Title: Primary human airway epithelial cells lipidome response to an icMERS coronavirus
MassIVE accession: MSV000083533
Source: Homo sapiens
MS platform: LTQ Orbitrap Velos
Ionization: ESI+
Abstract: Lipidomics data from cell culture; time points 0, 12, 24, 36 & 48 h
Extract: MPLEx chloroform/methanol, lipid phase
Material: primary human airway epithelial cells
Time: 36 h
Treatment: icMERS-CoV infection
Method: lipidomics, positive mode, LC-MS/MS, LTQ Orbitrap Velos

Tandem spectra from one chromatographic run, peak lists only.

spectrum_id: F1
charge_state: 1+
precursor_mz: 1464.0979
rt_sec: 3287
mz: [706.6719,732.6624,746.7292,758.7654,915.8184,941.7963,1405.1968]
intensity: [9,100,16,14,6,2,2]

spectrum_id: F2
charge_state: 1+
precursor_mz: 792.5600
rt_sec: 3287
mz: [184.0837,605.7019,606.7078,607.6820,733.6364,774.8250]
intensity: [8,13,20,100,3,2]

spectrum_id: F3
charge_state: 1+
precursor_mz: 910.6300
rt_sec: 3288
mz: [283.1152,410.3416,431.3907,444.2874,461.4075,539.5205,585.8053,586.8567,605.7264,611.6329,644.6243,651.6591,679.2893,743.6171,748.6832,758.4668,763.5699,769.6556,771.8130,779.9800,793.7395,810.8474,836.7870,851.7549,867.8158,881.9868,893.0098,893.8871]
intensity: [17,7,9,8,5,6,10,9,23,6,6,100,5,5,7,9,5,10,8,7,8,12,6,5,5,6,18,5]

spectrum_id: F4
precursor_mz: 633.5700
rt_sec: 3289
mz: [149.1436,151.0957,161.1611,163.2074,164.2130,165.1903,166.1956,185.1658,191.2393,217.2323,249.2965,263.2851,264.3062,265.3275,273.3203,275.3394,278.3368,291.3184,292.3114,295.3138,342.3975,347.3752,348.3916,450.4369,558.8017,559.7396,577.6215,615.7120]
intensity: [7,4,6,10,5,5,7,4,9,4,6,5,6,6,15,7,7,28,48,5,13,40,100,5,13,40,21,24]

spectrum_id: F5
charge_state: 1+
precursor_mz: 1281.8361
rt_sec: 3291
mz: [436.2740,506.7007,551.0523,575.5861,666.8420,758.7083,759.7029,772.7294,773.6095,780.7911,783.4688,924.7206,990.8236,1167.1621,1224.4779,1232.2339,1237.7454]
intensity: [2,3,4,5,11,100,9,4,2,3,2,3,16,4,3,3,4]

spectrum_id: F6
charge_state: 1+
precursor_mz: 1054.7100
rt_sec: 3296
mz: [266.1750,450.3715,549.0305,549.6957,550.6644,567.5674,592.0179,711.8694,712.8870,874.8612,891.8396,892.7568,925.6366,933.3383,934.0439,977.0548,996.6299,1034.9296,1036.8346,1037.9351]
intensity: [3,3,10,16,17,6,3,3,2,11,5,14,5,7,4,3,3,3,100,7]

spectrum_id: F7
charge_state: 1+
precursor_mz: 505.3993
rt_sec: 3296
mz: [193.2018,222.1032,235.2401,236.2237,239.2674,263.2603,281.2884,283.1360,285.2396,296.7962,304.3511,321.3867,341.9878,348.1602,359.4117,370.9701,417.3901,433.4772,441.4861,446.4357,448.5021,449.5095,459.5320,469.6772,477.9184,487.5192,488.5778,489.2056]
intensity: [3,5,6,7,4,5,7,7,3,3,4,5,3,3,3,3,5,9,3,14,15,11,21,10,6,100,13,5]

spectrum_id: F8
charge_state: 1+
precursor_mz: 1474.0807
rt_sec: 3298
mz: [714.6749,715.7900,716.6522,729.8435,730.6449,732.7000,733.7164,741.6388,742.7708,758.7780,759.8665,760.8256,772.7092,773.8082,897.7389,899.7449,924.8475,941.5580]
intensity: [17,16,52,3,3,8,3,3,18,100,25,5,11,4,2,3,2,5]

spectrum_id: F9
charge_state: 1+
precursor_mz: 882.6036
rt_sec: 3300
mz: [308.1586,400.3200,476.4422,477.4464,506.9941,520.5735,575.5831,576.5830,599.5576,603.6030,616.6042,628.5596,680.6375,682.4906,697.7448,708.7505,730.7222,746.7106,751.9636,770.5675,795.6455,801.2271,811.8281,822.7095,823.7290,824.8132,825.8545,864.6948]
intensity: [65,8,10,10,7,27,8,10,10,8,10,18,9,10,12,11,8,11,13,10,9,12,7,66,14,26,7,100]

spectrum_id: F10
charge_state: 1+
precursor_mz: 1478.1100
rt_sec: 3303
mz: [718.6577,719.8181,720.6741,732.6440,733.7158,734.6887,744.6890,745.7891,746.7189,758.6625,759.5851,760.7152,772.6927,805.8145,903.8330,941.7781,1419.3607]
intensity: [3,5,86,6,2,14,3,2,6,100,6,3,15,2,4,6,6]

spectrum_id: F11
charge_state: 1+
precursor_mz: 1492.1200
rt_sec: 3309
mz: [732.7031,733.6923,734.6973,746.7288,747.7634,748.7687,758.7090,759.7141,760.7257,772.8352,773.7676,774.8646,915.8563,916.8300,917.8918,941.8776,942.8824,943.8201,1432.2802,1433.3632]
intensity: [76,91,29,13,15,3,82,100,28,9,17,5,3,5,2,3,6,3,8,6]

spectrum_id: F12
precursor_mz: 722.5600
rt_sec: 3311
mz: [184.0381,185.0419,186.0645,359.2878,362.3425,364.2652,365.0062,388.3726,581.5888,597.7531,598.5739,704.5958,705.5707]
intensity: [83,24,8,27,2,100,2,5,7,4,19,18,5]

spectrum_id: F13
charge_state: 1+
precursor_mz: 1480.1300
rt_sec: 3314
mz: [720.6646,721.6852,722.6567,732.7085,733.6995,734.6897,735.6611,736.7139,746.7921,747.7000,758.6660,759.6747,760.6941,772.6691,773.7001,774.6975,903.8326,904.8015,941.8391,942.8130,1420.3224,1421.2189]
intensity: [71,85,27,4,3,9,10,3,3,4,80,100,32,12,18,6,4,5,3,6,6,7]

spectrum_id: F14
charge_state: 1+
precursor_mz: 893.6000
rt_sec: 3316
mz: [555.5623,580.8073,583.3939,585.4495,608.9043,610.7104,631.7719,632.6455,633.8132,664.5377,703.8854,748.7019,753.8475,760.6742,761.7079,762.7739,763.6466,833.7711,834.8030,835.6536,840.6423,850.9727,875.1624,875.8306,876.7689,884.3734]
intensity: [3,5,3,2,2,2,2,5,13,2,2,2,2,13,47,100,2,6,2,4,2,2,3,22,7,2]

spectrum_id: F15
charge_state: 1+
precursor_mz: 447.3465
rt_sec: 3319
mz: [99.1078,141.0954,149.0311,289.1692,307.2108,431.1836]
intensity: [14,68,7,100,33,5]

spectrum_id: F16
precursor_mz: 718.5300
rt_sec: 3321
mz: [184.0197,575.6287,576.6419,577.5684,578.1749]
intensity: [12,11,26,100,4]

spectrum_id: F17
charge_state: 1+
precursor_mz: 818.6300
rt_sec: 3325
mz: [184.0159,631.6687,632.8085,633.6761,759.7153,760.7294,800.6866]
intensity: [6,11,18,100,4,3,5]

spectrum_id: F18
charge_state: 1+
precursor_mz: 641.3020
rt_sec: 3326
mz: [249.2657,267.2622,340.0184,420.3840,421.3156,528.2382,529.2662,583.6602,584.4133,585.4061,622.7333,624.1823]
intensity: [3,53,20,3,3,3,4,3,23,39,7,100]

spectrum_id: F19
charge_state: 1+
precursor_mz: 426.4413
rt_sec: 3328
mz: [128.1396,183.1152,184.0706,185.1102,226.2677,240.2692,254.2035,272.1808,273.2933,283.1874,311.2000,312.3633,339.4056,342.2864,348.6727,364.6775,366.2007,373.2936,378.3727,380.6519,382.2722,383.4537,384.4390,388.4258,391.4415,407.7154,409.4098,418.1093]
intensity: [3,3,8,4,5,5,5,10,4,5,4,5,3,4,4,3,3,10,6,20,3,10,7,6,4,4,100,20]

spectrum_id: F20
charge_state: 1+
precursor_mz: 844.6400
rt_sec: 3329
mz: [184.0712,631.6747,657.6979,658.9645,659.7322,703.7804,758.7383,759.6781,773.8955,784.6482,785.6869,786.8092,826.8115]
intensity: [5,3,6,6,100,2,15,9,3,4,5,3,12]

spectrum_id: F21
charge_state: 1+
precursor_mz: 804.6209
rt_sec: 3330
mz: [184.0576,605.5901,617.7942,618.6577,619.6101,621.5851,663.5118,745.5717,746.6754,786.7167,787.7705]
intensity: [16,25,3,4,28,12,3,100,7,13,3]

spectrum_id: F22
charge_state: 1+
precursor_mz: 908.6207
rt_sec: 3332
mz: [255.3019,294.1908,297.3036,431.2181,551.4826,578.8210,584.7562,601.6584,603.6564,610.7030,626.4731,630.0522,647.6368,669.7246,722.8688,748.7729,753.6875,765.7655,771.7505,788.7179,790.8945,820.8450,822.8481,832.8665,850.8228,890.8217,892.1478,894.8300]
intensity: [27,48,44,93,30,53,30,75,31,49,27,37,31,36,37,53,53,95,27,64,29,23,43,39,44,100,57,69]

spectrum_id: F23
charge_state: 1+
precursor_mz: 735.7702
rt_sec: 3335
mz: [124.9999,184.0736,185.0772,186.0779,187.0816,368.3893]
intensity: [3,100,32,24,3,76]

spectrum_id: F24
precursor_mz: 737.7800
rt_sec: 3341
mz: [162.9556,184.0734,185.0772,186.0779,187.0805,244.2037,369.3930,370.3945]
intensity: [7,100,18,15,3,2,5,3]

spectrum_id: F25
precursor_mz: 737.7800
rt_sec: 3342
mz: [184.0350,369.4535,370.4517,597.7100,613.5305,678.5907,679.7177,695.6152,719.7399,720.6855]
intensity: [5,100,50,4,4,2,3,6,6,3]

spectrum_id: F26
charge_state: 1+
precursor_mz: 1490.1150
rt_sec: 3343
mz: [706.6616,732.6414,733.6492,746.6832,747.7480,758.6749,759.6855,772.6685,773.6992,784.7642,785.7946,915.6982,916.7832,941.8717,942.8502,1431.4274,1432.2258]
intensity: [9,100,50,12,6,100,56,17,7,9,6,5,4,4,3,3,5]

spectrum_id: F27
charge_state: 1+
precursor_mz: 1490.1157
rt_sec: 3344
mz: [706.1097,706.7125,731.7098,732.6406,733.7040,746.6627,758.6675,759.6858,772.7743,784.6819,915.8600,941.8755,1431.2325]
intensity: [3,5,2,82,2,16,100,3,13,10,3,7,6]

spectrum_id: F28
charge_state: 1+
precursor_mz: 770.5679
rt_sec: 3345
mz: [184.0637,586.6900,587.6807,629.6613,709.5820,710.6044,711.5917,727.6306,752.5604,753.5504]
intensity: [100,5,5,27,4,38,44,3,3,2]

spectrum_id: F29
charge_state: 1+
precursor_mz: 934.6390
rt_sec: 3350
mz: [339.3925,358.2646,360.1116,374.1002,532.4589,572.5071,577.5759,578.3367,592.3976,606.6376,622.6999,674.6364,748.9586,749.8708,758.6805,781.7982,789.0701,789.8507,803.8174,848.7014,858.7961,859.8724,875.6232,899.9240,916.2262,916.8729,917.9366,919.0205]
intensity: [19,17,17,32,16,18,81,14,17,13,15,31,15,25,34,24,15,14,20,16,24,14,18,23,32,100,17,13]

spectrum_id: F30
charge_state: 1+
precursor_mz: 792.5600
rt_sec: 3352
mz: [184.0509,264.2824,605.6843,606.6922,607.6637,612.7400,630.7812,651.6304,733.6238]
intensity: [4,3,13,18,100,6,2,49,3]

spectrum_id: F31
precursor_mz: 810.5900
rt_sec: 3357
mz: [184.0055,185.0142,186.0344,603.5795,625.6676,627.6149,750.7052,751.6384,792.7261,793.6787]
intensity: [100,17,5,3,4,4,2,20,3,3]

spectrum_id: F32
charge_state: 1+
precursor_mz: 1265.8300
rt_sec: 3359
mz: [307.2589,504.4733,520.5018,648.8014,663.2712,676.4572,678.6738,690.5946,701.4449,702.4764,715.2607,728.5743,784.9780,786.7059,926.9376,947.7711,981.7017,1007.8470,1087.7218,1140.0378,1177.9757,1205.7537,1222.1936,1222.8286,1243.9943,1247.5674]
intensity: [4,3,4,9,2,16,9,19,3,15,5,5,21,9,8,3,5,8,7,5,8,8,10,12,8,100]

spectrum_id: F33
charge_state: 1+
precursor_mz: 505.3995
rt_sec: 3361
mz: [179.1328,184.1604,193.1008,221.0942,222.1114,239.0424,283.1302,291.2297,347.3784,355.3524,359.2926,364.4347,385.4361,386.4032,388.2679,404.4246,405.7238,417.1168,446.3698,447.5158,448.5293,449.5045,459.4592,477.6717,487.4806,488.5144,489.2777,497.0160]
intensity: [4,8,7,11,4,27,8,5,3,3,5,5,5,12,3,4,5,5,12,14,7,13,6,5,100,14,6,13]

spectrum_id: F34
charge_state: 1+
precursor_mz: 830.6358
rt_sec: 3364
mz: [124.9995,146.9817,184.0733,625.5209,647.5008,771.5012]
intensity: [3,10,100,3,19,2]

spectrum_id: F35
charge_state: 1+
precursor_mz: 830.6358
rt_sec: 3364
mz: [183.9757,631.6604,643.5826,644.6041,645.7445,647.6592,771.5647,772.6057,812.6858]
intensity: [13,6,5,6,37,15,100,11,9]

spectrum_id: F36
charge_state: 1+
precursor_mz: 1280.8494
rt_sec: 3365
mz: [732.6039,787.6671,788.6212,817.6998,818.6973,840.5817,844.8125,871.6057,872.6655,874.7521,895.6692,896.6357,900.7898,927.5645,928.5667,930.8572,951.7306,952.6669,983.5801,984.6140,986.8270,1007.7200,1008.8239,1039.5258,1040.6710,1064.8391,1096.7960,1152.8574]
intensity: [11,7,9,9,20,7,10,10,10,9,8,19,12,28,60,7,18,35,54,100,13,18,27,29,89,12,21,7]

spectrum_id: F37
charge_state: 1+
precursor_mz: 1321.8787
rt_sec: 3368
mz: [533.4056,539.7094,550.4100,593.8101,658.4249,719.7710,758.8102,767.7593,784.7471,785.7242,786.6305,795.6917,808.9286,888.9520,899.8763,958.8235,970.5411,1031.9646,1038.8187,1194.7805,1219.8130,1234.0590,1236.1049,1306.2303]
intensity: [10,6,3,2,12,16,4,7,50,100,9,12,7,8,3,16,3,11,16,2,7,6,4,7]

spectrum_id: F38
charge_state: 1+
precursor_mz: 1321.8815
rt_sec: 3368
mz: [501.5644,546.6769,564.5533,602.6730,630.8524,648.6522,730.5923,760.0759,782.9924,784.6888,793.9324,929.7212,951.1793,957.7772,972.9907,1091.7668,1104.2318,1176.0460,1181.8638,1217.6226,1287.2170,1303.9427]
intensity: [2,3,4,9,4,2,5,7,13,100,2,3,5,8,3,4,3,5,4,3,4,3]

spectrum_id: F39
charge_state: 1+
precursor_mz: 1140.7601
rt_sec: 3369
mz: [351.0118,395.4711,528.3650,553.3804,554.2526,565.2975,619.0558,636.6824,653.6045,654.9656,781.1031,785.8857,791.9838,816.8243,864.3931,872.7821,875.9385,896.6636,961.0297,978.9635,998.9991,999.7397,1081.3048,1104.5845,1123.0605,1124.4535]
intensity: [6,14,10,8,16,19,6,22,6,45,17,11,10,53,5,14,20,14,15,100,3,11,44,23,68,46]

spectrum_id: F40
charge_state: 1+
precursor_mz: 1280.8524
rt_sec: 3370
mz: [675.5519,731.6492,761.5825,785.6008,787.6088,817.6882,839.4958,843.7277,871.5552,873.6344,895.5121,899.6986,926.9618,927.6268,929.7855,951.0039,951.6881,983.5453,984.3578,985.8538,1007.5679,1039.6410,1040.8739,1063.8427,1095.6483,1119.8690,1151.6398,1232.0204]
intensity: [5,11,4,3,5,20,7,8,14,8,17,19,11,53,6,6,30,100,3,11,31,86,3,12,16,7,3,3]

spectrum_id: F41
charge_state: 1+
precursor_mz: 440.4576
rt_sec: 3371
mz: [422.4707,423.4155]
intensity: [100,4]

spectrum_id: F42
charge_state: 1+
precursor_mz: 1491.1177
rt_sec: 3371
mz: [720.7612,721.8049,732.5962,733.6807,734.6816,746.6945,747.7219,758.7982,759.8127,760.7552,761.7777,772.7267,773.7975,929.8107,930.8796,943.8854,944.8724,1433.3055,1434.2529]
intensity: [3,2,7,10,8,100,54,4,9,21,13,3,4,5,5,3,3,3,3]

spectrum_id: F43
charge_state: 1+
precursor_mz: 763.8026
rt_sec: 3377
mz: [184.0611,185.1534,186.1329,383.8273,577.6276,578.6161,579.6586,622.6676,623.7267,639.6093,641.8926,665.5938,704.6611,705.6820,721.6669,745.7224]
intensity: [46,4,3,2,9,100,2,5,18,6,3,2,7,10,32,11]

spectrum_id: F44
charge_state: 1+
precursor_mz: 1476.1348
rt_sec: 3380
mz: [692.6674,693.7581,706.7673,716.7398,717.7643,718.7214,719.7769,730.8568,731.7306,732.7443,733.6222,746.6741,747.6183,758.8756,759.7296,760.7192,772.8091,773.8107,784.7148,785.7851,798.8199,929.7374,941.7155,942.7244,955.8282,956.9592,967.9204,1418.2506]
intensity: [43,27,5,5,10,61,29,6,51,9,4,79,4,38,27,17,10,9,33,22,6,100,5,6,4,4,4,7]

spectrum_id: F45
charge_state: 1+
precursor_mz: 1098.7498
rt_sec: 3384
mz: [498.5182,594.7524,612.6882,613.5306,773.5568,774.7806,784.8453,785.7960,936.1832,936.8403,1080.9827]
intensity: [4,17,100,2,2,22,2,4,4,34,6]

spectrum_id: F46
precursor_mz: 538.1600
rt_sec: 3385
mz: [149.0450,150.0439,151.0417,167.0556,169.0523,221.0842,223.0649,225.0575,239.0948,268.3006,281.0514,282.0517,282.2802,283.0486,299.0620,300.0627,301.0591,310.3102,328.9634,343.0161,344.9760,345.9758,346.9743,359.0297,361.0266,415.0354,416.0379,417.0351]
intensity: [81,12,22,28,6,12,10,8,10,6,47,18,6,53,87,38,100,5,5,9,13,9,32,8,18,11,9,63]

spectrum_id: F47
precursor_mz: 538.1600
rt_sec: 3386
mz: [281.0370,282.0650,283.0555,504.2706,505.1513,519.5278,521.0941]
intensity: [7,4,10,2,31,2,100]

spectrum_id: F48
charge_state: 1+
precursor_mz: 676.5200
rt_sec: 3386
mz: [285.3210,286.3210,311.2619,312.2839,313.2687,336.1908,337.2579,338.3482,364.3007,365.2973,366.2823,390.3982,391.3186,392.3115,535.5792,657.7095,658.6173]
intensity: [2,3,14,20,11,3,4,2,61,100,61,8,16,12,28,4,38]

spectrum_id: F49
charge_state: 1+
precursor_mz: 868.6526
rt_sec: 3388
mz: [294.1215,307.3121,508.4102,609.6394,674.6368,682.8336,683.6902,684.6486,736.6975,737.7319,770.7076,809.7203,810.7133,850.9069,851.9568]
intensity: [4,10,2,3,2,3,100,3,2,3,4,2,16,5,5]

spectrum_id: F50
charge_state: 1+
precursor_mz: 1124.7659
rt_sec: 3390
mz: [307.0377,319.0990,400.3283,421.4187,498.3810,514.2908,539.3326,540.4308,544.3687,547.5400,618.6304,638.7527,712.8625,759.7897,768.7404,800.8822,810.9224,811.7416,887.7654,926.7501,930.8656,960.9561,961.9280,962.9769,996.3627,1013.4113,1106.9067,1107.9884]
intensity: [13,15,12,24,100,35,11,23,27,13,11,47,16,18,20,83,11,54,16,11,12,10,10,12,14,10,39,28]

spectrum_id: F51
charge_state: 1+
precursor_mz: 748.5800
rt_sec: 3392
mz: [184.0136,184.9996,186.0109,364.2773,385.3597,388.2402,390.2913,624.7020,730.7181]
intensity: [100,27,11,20,6,4,4,7,7]
